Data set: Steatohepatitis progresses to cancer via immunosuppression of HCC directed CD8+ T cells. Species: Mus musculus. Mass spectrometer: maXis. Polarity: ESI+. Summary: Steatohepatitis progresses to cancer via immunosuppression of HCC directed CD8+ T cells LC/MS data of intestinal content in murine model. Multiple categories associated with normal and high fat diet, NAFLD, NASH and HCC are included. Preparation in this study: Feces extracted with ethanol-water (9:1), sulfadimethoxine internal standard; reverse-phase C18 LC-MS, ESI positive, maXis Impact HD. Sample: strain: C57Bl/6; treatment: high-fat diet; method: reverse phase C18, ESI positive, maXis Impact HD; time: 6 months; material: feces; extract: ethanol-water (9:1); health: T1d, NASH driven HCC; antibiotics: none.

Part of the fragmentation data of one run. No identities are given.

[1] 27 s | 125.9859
mass=84.9617, height=999
mass=102.9698, height=216
mass=109.0290, height=95
mass=124.0377, height=84

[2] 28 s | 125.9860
mass=84.9601, height=999
mass=102.9722, height=82
mass=110.0254, height=62

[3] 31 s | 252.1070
mass=120.0645, height=120
mass=136.0608, height=999
mass=137.0463, height=200
mass=179.0262, height=85
mass=191.0281, height=101
mass=202.9633, height=77
mass=209.9478, height=123
mass=221.0973, height=80
mass=230.0210, height=146
mass=250.0814, height=77

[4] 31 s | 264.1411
mass=86.0987, height=255
mass=122.0661, height=47
mass=131.0326, height=48
mass=132.1024, height=999
mass=133.1049, height=169
mass=182.0417, height=51
mass=182.1166, height=53
mass=200.1234, height=125
mass=246.1311, height=156
mass=264.1441, height=104

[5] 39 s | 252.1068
mass=86.0974, height=52
mass=99.0486, height=52
mass=129.0628, height=72
mass=136.0606, height=999
mass=139.0565, height=56
mass=152.0387, height=69
mass=158.0914, height=56
mass=161.0392, height=87
mass=209.0363, height=76
mass=244.1576, height=63

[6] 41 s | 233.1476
mass=86.0979, height=999
mass=98.9743, height=110
mass=118.0872, height=190
mass=130.0461, height=123
mass=164.0628, height=120
mass=179.1039, height=93
mass=181.0328, height=100
mass=214.1141, height=100
mass=216.1458, height=93
mass=233.1468, height=256

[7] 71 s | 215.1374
mass=116.0723, height=553
mass=131.0043, height=112
mass=132.9077, height=167
mass=146.9985, height=117
mass=152.1361, height=122
mass=186.7831, height=177
mass=193.0033, height=142
mass=206.0030, height=167
mass=209.9821, height=127
mass=215.1366, height=999

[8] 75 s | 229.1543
mass=86.0967, height=133
mass=100.9683, height=108
mass=101.1104, height=108
mass=109.0741, height=129
mass=112.0856, height=104
mass=118.9682, height=112
mass=177.0010, height=142
mass=196.1307, height=117
mass=211.9972, height=171
mass=229.1513, height=999

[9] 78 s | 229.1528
mass=84.0473, height=111
mass=109.0666, height=89
mass=116.0019, height=108
mass=129.1020, height=97
mass=141.9591, height=85
mass=168.9200, height=89
mass=171.0609, height=97
mass=186.9792, height=78
mass=215.1469, height=126
mass=229.1552, height=999

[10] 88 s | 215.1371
mass=100.0743, height=110
mass=105.0700, height=86
mass=116.0691, height=420
mass=127.9938, height=95
mass=147.9561, height=83
mass=153.9471, height=110
mass=187.0950, height=113
mass=198.0789, height=149
mass=198.1149, height=250
mass=215.1383, height=999

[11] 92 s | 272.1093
mass=84.0818, height=59
mass=86.0960, height=51
mass=127.1014, height=73
mass=143.0374, height=82
mass=179.1223, height=71
mass=195.0625, height=93
mass=195.0997, height=64
mass=214.1638, height=55
mass=264.9523, height=59
mass=272.1072, height=999

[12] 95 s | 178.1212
mass=86.0959, height=71
mass=91.0535, height=58
mass=104.0566, height=64
mass=130.9999, height=64
mass=136.9508, height=62
mass=137.1351, height=79
mass=149.0135, height=104
mass=156.1274, height=71
mass=167.0383, height=64
mass=178.1199, height=999

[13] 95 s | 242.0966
mass=86.1008, height=176
mass=116.0728, height=216
mass=117.0553, height=300
mass=125.9592, height=124
mass=127.0481, height=999
mass=202.2197, height=188
mass=206.0697, height=136
mass=218.9940, height=136
mass=237.0368, height=156
mass=242.0946, height=408

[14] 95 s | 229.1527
mass=83.0838, height=71
mass=84.0442, height=67
mass=113.9634, height=62
mass=116.0720, height=129
mass=129.1037, height=67
mass=167.0537, height=85
mass=175.1119, height=71
mass=183.1603, height=64
mass=213.1245, height=71
mass=229.1525, height=999

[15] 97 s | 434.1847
mass=127.0872, height=491
mass=159.0562, height=379
mass=173.0742, height=517
mass=183.1136, height=534
mass=189.1172, height=586
mass=240.1697, height=396
mass=272.1054, height=861
mass=306.1335, height=517
mass=392.1773, height=999
mass=432.2222, height=379

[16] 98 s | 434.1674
mass=126.0565, height=21
mass=169.0976, height=41
mass=201.0680, height=24
mass=243.0751, height=20
mass=257.1960, height=35
mass=272.1050, height=29
mass=272.1406, height=40
mass=323.1523, height=55
mass=432.2241, height=24
mass=434.1658, height=999

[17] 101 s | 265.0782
mass=120.0829, height=108
mass=143.1257, height=119
mass=149.0311, height=238
mass=150.0765, height=382
mass=166.0834, height=91
mass=171.0827, height=89
mass=176.0812, height=86
mass=189.0838, height=89
mass=247.2488, height=91
mass=265.0768, height=999

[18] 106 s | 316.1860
mass=141.0672, height=124
mass=171.1117, height=96
mass=183.1123, height=111
mass=186.0878, height=113
mass=215.1424, height=172
mass=217.1131, height=432
mass=302.1315, height=137
mass=314.1818, height=245
mass=314.2065, height=145
mass=316.1822, height=999

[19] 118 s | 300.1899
mass=130.0886, height=104
mass=155.0785, height=74
mass=187.1077, height=999
mass=188.1087, height=62
mass=211.1490, height=77
mass=213.1546, height=96
mass=245.0383, height=75
mass=281.1486, height=74
mass=298.1716, height=116
mass=300.1882, height=910

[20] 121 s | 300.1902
mass=86.0982, height=207
mass=120.0776, height=162
mass=122.0684, height=210
mass=141.0996, height=129
mass=183.1490, height=281
mass=187.1064, height=999
mass=188.1247, height=145
mass=200.8509, height=129
mass=261.1561, height=188
mass=284.1530, height=129

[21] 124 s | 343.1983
mass=86.0980, height=404
mass=116.0712, height=353
mass=136.0756, height=740
mass=229.1187, height=443
mass=229.1570, height=999
mass=239.1408, height=623
mass=309.1414, height=342
mass=315.1422, height=443
mass=326.1655, height=600
mass=327.2007, height=432

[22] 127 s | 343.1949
mass=116.0714, height=221
mass=125.0703, height=165
mass=136.0786, height=154
mass=229.1535, height=636
mass=239.1349, height=224
mass=267.1373, height=152
mass=309.1435, height=383
mass=326.1682, height=222
mass=341.1816, height=150
mass=343.1981, height=999

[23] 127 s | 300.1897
mass=86.0975, height=290
mass=130.0845, height=137
mass=136.0620, height=570
mass=137.0604, height=176
mass=145.0332, height=260
mass=163.0389, height=290
mass=187.1043, height=217
mass=229.1555, height=696
mass=230.1602, height=196
mass=300.1889, height=999

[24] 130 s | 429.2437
mass=86.0978, height=124
mass=209.0936, height=72
mass=211.1404, height=75
mass=225.0859, height=137
mass=240.1303, height=85
mass=314.1695, height=138
mass=316.1590, height=99
mass=427.2251, height=74
mass=427.2535, height=106
mass=429.2430, height=999

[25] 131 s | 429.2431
mass=86.0986, height=129
mass=169.1068, height=112
mass=187.1063, height=241
mass=197.0894, height=152
mass=211.1390, height=190
mass=215.1415, height=122
mass=217.1191, height=286
mass=427.2105, height=144
mass=427.2593, height=356
mass=429.2451, height=999

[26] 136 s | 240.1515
mass=114.0932, height=124
mass=117.0642, height=96
mass=166.0613, height=102
mass=195.1443, height=120
mass=204.0243, height=92
mass=220.1371, height=94
mass=232.1333, height=92
mass=234.1162, height=130
mass=235.1285, height=90
mass=240.1511, height=999

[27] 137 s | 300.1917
mass=86.0973, height=529
mass=120.0789, height=470
mass=127.0874, height=270
mass=129.1050, height=679
mass=147.1178, height=275
mass=157.1329, height=405
mass=169.0945, height=435
mass=229.1493, height=270
mass=247.7793, height=300
mass=300.1937, height=999

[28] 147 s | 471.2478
mass=104.0533, height=413
mass=110.0728, height=308
mass=120.0800, height=460
mass=203.1198, height=670
mass=231.1155, height=507
mass=356.1847, height=496
mass=411.7163, height=366
mass=468.7343, height=319
mass=469.2441, height=304
mass=471.2453, height=999

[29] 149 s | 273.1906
mass=86.0973, height=119
mass=120.0820, height=101
mass=132.1016, height=84
mass=142.0931, height=81
mass=160.1096, height=200
mass=168.1374, height=115
mass=192.0818, height=86
mass=214.1436, height=211
mass=257.0916, height=86
mass=273.1913, height=999

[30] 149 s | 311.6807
mass=84.0830, height=265
mass=86.0961, height=294
mass=113.0719, height=151
mass=120.0814, height=999
mass=121.0875, height=144
mass=129.1031, height=291
mass=131.0803, height=321
mass=159.0789, height=254
mass=232.1357, height=119
mass=311.6821, height=426

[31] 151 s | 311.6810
mass=86.0980, height=245
mass=120.0818, height=999
mass=130.0844, height=250
mass=131.0822, height=250
mass=143.1188, height=179
mass=147.1097, height=235
mass=157.1355, height=171
mass=159.0756, height=220
mass=260.1928, height=242
mass=311.6794, height=174

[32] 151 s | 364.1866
mass=86.0978, height=289
mass=120.0787, height=134
mass=136.0785, height=195
mass=143.1201, height=131
mass=147.1173, height=147
mass=171.1137, height=132
mass=245.1210, height=158
mass=263.1383, height=592
mass=335.1527, height=121
mass=364.1885, height=999

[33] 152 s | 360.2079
mass=86.0985, height=765
mass=116.0714, height=433
mass=120.0828, height=439
mass=215.1402, height=316
mass=221.1266, height=999
mass=222.1286, height=284
mass=229.1165, height=546
mass=243.1315, height=633
mass=247.1093, height=388
mass=249.1207, height=350

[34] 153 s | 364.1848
mass=120.0797, height=428
mass=171.1104, height=197
mass=199.1072, height=209
mass=221.1260, height=342
mass=222.1325, height=215
mass=249.1193, height=158
mass=263.1363, height=596
mass=361.7021, height=185
mass=362.1934, height=174
mass=364.1880, height=999

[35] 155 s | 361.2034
mass=86.0973, height=662
mass=120.0795, height=539
mass=158.0946, height=309
mass=175.1184, height=226
mass=221.1279, height=999
mass=229.1180, height=270
mass=232.1435, height=264
mass=243.1319, height=354
mass=247.1076, height=323
mass=361.2046, height=590

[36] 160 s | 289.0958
mass=86.0977, height=106
mass=120.0825, height=75
mass=129.1025, height=78
mass=167.0256, height=64
mass=184.0802, height=59
mass=199.0950, height=69
mass=271.0829, height=63
mass=282.1644, height=77
mass=287.1639, height=70
mass=289.0963, height=999

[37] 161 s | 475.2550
mass=86.0978, height=548
mass=116.0722, height=340
mass=136.0742, height=571
mass=189.1222, height=336
mass=215.1354, height=463
mass=259.1126, height=444
mass=261.1253, height=351
mass=358.1800, height=652
mass=360.1895, height=567
mass=473.2368, height=999

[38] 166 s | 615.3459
mass=215.1377, height=120
mass=230.1098, height=127
mass=310.0941, height=116
mass=354.1402, height=138
mass=371.1630, height=183
mass=387.1916, height=120
mass=484.2425, height=165
mass=612.2816, height=192
mass=612.9441, height=114
mass=615.3428, height=999

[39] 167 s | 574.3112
mass=215.1390, height=279
mass=217.1337, height=312
mass=229.1542, height=232
mass=245.1312, height=204
mass=272.1631, height=185
mass=571.3047, height=235
mass=571.3460, height=209
mass=572.2899, height=251
mass=572.3344, height=213
mass=574.3115, height=999

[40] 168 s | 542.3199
mass=86.0962, height=286
mass=215.1000, height=246
mass=215.1373, height=999
mass=313.1870, height=546
mass=330.1596, height=409
mass=395.4771, height=251
mass=507.5034, height=506
mass=539.2987, height=255
mass=540.2933, height=559
mass=542.3270, height=770

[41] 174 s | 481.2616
mass=86.0960, height=76
mass=120.0787, height=99
mass=211.1360, height=56
mass=213.0868, height=121
mass=215.1381, height=80
mass=221.1015, height=66
mass=270.1099, height=50
mass=417.2037, height=75
mass=474.7865, height=55
mass=481.2606, height=999

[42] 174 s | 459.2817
mass=86.0974, height=360
mass=136.0785, height=355
mass=215.1372, height=999
mass=229.1532, height=341
mass=231.1708, height=413
mass=243.1318, height=423
mass=342.2010, height=730
mass=457.2068, height=567
mass=457.2734, height=495
mass=459.2773, height=615

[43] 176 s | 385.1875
mass=86.0976, height=687
mass=123.0527, height=675
mass=127.0852, height=303
mass=155.0816, height=999
mass=263.1395, height=482
mass=268.1639, height=504
mass=383.1143, height=410
mass=383.1629, height=337
mass=383.2106, height=611
mass=385.1846, height=760

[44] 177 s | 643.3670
mass=173.1283, height=387
mass=201.1243, height=353
mass=215.1361, height=726
mass=229.1489, height=174
mass=256.1123, height=143
mass=540.3542, height=135
mass=640.3600, height=174
mass=640.8090, height=153
mass=641.3632, height=213
mass=643.3742, height=999

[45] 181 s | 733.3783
mass=156.0648, height=122
mass=177.1041, height=73
mass=180.0625, height=88
mass=213.1227, height=198
mass=222.0734, height=72
mass=231.1331, height=999
mass=232.1306, height=247
mass=299.1230, height=362
mass=317.1343, height=76
mass=376.1884, height=69

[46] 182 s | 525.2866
mass=86.0981, height=98
mass=116.0695, height=130
mass=120.0801, height=109
mass=136.0761, height=142
mass=312.1892, height=84
mass=407.1898, height=94
mass=422.2301, height=181
mass=446.7300, height=118
mass=522.2959, height=119
mass=525.2891, height=999

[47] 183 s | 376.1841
mass=120.0794, height=222
mass=133.0336, height=100
mass=136.0785, height=68
mass=143.1171, height=86
mass=202.1035, height=71
mass=265.0817, height=71
mass=279.1309, height=229
mass=303.1794, height=91
mass=374.2335, height=75
mass=376.1822, height=999

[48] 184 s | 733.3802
mass=173.0882, height=178
mass=231.1321, height=999
mass=281.1118, height=195
mass=376.1819, height=251
mass=478.2621, height=216
mass=492.2305, height=202
mass=564.8184, height=202
mass=565.3188, height=223
mass=730.3669, height=254
mass=733.3910, height=550

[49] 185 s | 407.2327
mass=86.0967, height=914
mass=116.0697, height=489
mass=120.0819, height=609
mass=166.0851, height=567
mass=169.1327, height=595
mass=173.1276, height=638
mass=185.0919, height=999
mass=191.0872, height=730
mass=298.2032, height=900
mass=407.2367, height=694

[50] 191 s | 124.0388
mass=79.0556, height=62
mass=124.0399, height=999

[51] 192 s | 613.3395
mass=131.1161, height=16
mass=133.0847, height=17
mass=136.0740, height=20
mass=211.1398, height=16
mass=242.1508, height=20
mass=303.1547, height=19
mass=373.1524, height=22
mass=496.2494, height=18
mass=610.3126, height=24
mass=613.3410, height=999

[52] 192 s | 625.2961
mass=120.0793, height=240
mass=187.1065, height=579
mass=213.1252, height=252
mass=229.1529, height=513
mass=235.1009, height=318
mass=274.1190, height=264
mass=439.2046, height=234
mass=622.2861, height=297
mass=623.3358, height=261
mass=625.2964, height=999

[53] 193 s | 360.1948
mass=86.0980, height=228
mass=104.0550, height=330
mass=116.0753, height=177
mass=132.1025, height=385
mass=201.1131, height=185
mass=229.1509, height=669
mass=333.1106, height=173
mass=343.1651, height=224
mass=358.2313, height=173
mass=360.1915, height=999

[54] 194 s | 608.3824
mass=89.0591, height=133
mass=133.0854, height=545
mass=136.0734, height=276
mass=159.0939, height=190
mass=187.1041, height=174
mass=213.1159, height=129
mass=591.3605, height=138
mass=605.3231, height=163
mass=606.3110, height=199
mass=608.3898, height=999

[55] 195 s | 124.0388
mass=84.9619, height=70
mass=124.0386, height=999

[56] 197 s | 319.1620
mass=83.0874, height=213
mass=150.0900, height=243
mass=196.0950, height=221
mass=222.1047, height=288
mass=241.0949, height=210
mass=257.1592, height=251
mass=268.1245, height=232
mass=276.8599, height=191
mass=301.1517, height=187
mass=319.1645, height=999

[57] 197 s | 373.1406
mass=116.0693, height=93
mass=120.0818, height=274
mass=150.0895, height=163
mass=166.0856, height=164
mass=168.1013, height=506
mass=263.1366, height=117
mass=275.1722, height=164
mass=291.1682, height=98
mass=293.1824, height=999
mass=294.1891, height=189

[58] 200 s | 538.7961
mass=86.0960, height=181
mass=116.0691, height=77
mass=185.1628, height=269
mass=213.1182, height=126
mass=213.1595, height=80
mass=235.1050, height=88
mass=242.1552, height=80
mass=432.7221, height=999
mass=433.2239, height=258
mass=538.7905, height=103

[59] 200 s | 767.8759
mass=180.1011, height=208
mass=213.1589, height=183
mass=217.1171, height=591
mass=303.1634, height=297
mass=313.1485, height=254
mass=410.1415, height=183
mass=528.6695, height=183
mass=764.3817, height=222
mass=765.3862, height=240
mass=767.8719, height=999

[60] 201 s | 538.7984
mass=86.0991, height=213
mass=116.0704, height=250
mass=120.0823, height=131
mass=185.1641, height=188
mass=213.1234, height=383
mass=213.1584, height=168
mass=432.7212, height=999
mass=433.2202, height=475
mass=498.4857, height=133
mass=537.2980, height=221
